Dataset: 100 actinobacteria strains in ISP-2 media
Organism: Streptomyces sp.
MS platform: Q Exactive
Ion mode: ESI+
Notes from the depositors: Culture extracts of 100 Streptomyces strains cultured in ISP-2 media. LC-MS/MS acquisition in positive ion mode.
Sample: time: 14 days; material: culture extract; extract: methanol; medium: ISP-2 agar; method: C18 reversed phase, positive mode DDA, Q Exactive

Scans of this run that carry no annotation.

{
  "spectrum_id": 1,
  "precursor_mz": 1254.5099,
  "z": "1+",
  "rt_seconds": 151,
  "peak_list": [[127.039,14.7],[129.055,4.5],[145.050,10.6],[159.066,11.0],[163.060,4.4],[177.076,100.0]]
}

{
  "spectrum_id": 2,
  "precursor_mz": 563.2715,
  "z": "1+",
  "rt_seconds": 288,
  "peak_list": [[100.076,4.3],[145.097,16.7],[171.077,17.0],[176.071,6.4],[213.124,15.4],[221.092,100.0],[222.096,5.8],[231.134,7.2],[305.150,31.6],[333.145,61.4],[334.148,6.5],[351.156,22.9],[419.182,5.0],[563.272,19.8]]
}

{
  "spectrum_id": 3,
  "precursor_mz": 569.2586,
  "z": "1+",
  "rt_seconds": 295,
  "peak_list": [[219.111,46.7],[220.114,2.3],[237.121,1.6],[244.058,1.6],[343.127,6.7],[373.138,5.9],[539.248,26.8],[540.251,5.0],[569.259,100.0]]
}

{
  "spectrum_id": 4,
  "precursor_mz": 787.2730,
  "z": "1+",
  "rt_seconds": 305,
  "peak_list": [[355.062,3.5],[373.072,3.2],[511.142,4.0],[529.152,100.0],[530.154,12.8],[557.147,23.3],[558.149,3.2],[575.157,15.9],[583.186,4.5],[787.273,78.0]]
}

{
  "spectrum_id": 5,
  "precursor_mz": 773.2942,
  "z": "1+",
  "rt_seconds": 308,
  "peak_list": [[515.172,100.0],[516.176,15.0],[543.167,24.8],[544.170,4.3],[561.178,18.2],[773.294,71.7]]
}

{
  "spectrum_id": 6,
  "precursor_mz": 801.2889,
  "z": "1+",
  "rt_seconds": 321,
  "peak_list": [[355.061,5.4],[525.156,3.2],[543.167,100.0],[544.170,16.4],[571.162,22.3],[572.166,4.4],[583.187,5.0],[589.173,16.3],[801.289,81.6]]
}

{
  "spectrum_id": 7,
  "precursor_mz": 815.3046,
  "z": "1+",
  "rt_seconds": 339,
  "peak_list": [[355.063,4.9],[557.183,100.0],[558.186,18.4],[583.186,5.7],[585.178,17.5],[586.182,3.3],[603.188,14.9],[815.305,75.9]]
}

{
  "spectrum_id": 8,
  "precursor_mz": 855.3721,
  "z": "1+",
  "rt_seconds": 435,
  "peak_list": [[355.062,4.3],[579.240,98.5],[580.243,16.3],[583.185,3.4],[594.555,7.2],[607.236,15.8],[608.239,3.9],[625.246,23.6],[626.248,3.9],[819.349,4.8],[837.362,100.0],[838.365,24.0]]
}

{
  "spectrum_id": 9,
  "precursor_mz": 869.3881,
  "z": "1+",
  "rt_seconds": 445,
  "peak_list": [[123.081,4.1],[583.185,4.5],[593.256,95.8],[593.551,3.2],[594.259,17.4],[621.250,13.2],[639.262,19.4],[640.264,3.6],[821.363,3.1],[833.368,4.9],[851.378,100.0],[852.380,29.1]]
}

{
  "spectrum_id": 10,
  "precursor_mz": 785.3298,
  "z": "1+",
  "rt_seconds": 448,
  "peak_list": [[355.062,4.4],[527.209,100.0],[528.212,14.1],[555.204,11.4],[573.214,21.4],[583.186,3.6],[785.331,49.5]]
}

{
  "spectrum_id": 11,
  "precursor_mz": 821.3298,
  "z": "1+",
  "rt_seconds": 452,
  "peak_list": [[123.081,3.7],[355.062,3.1],[545.197,3.3],[563.209,100.0],[564.212,17.4],[583.188,3.2],[591.204,7.7],[592.209,3.1],[609.214,19.0],[610.219,3.7],[821.330,53.3]]
}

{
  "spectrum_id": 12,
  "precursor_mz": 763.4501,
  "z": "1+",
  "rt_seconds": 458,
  "peak_list": [[100.076,98.3],[176.071,22.8],[221.092,55.5],[222.077,23.9],[282.243,31.7],[348.156,100.0],[366.167,33.9],[403.260,16.4],[451.219,16.5],[530.323,43.7],[548.334,39.2],[581.283,33.6],[633.387,20.7],[763.450,52.0]]
}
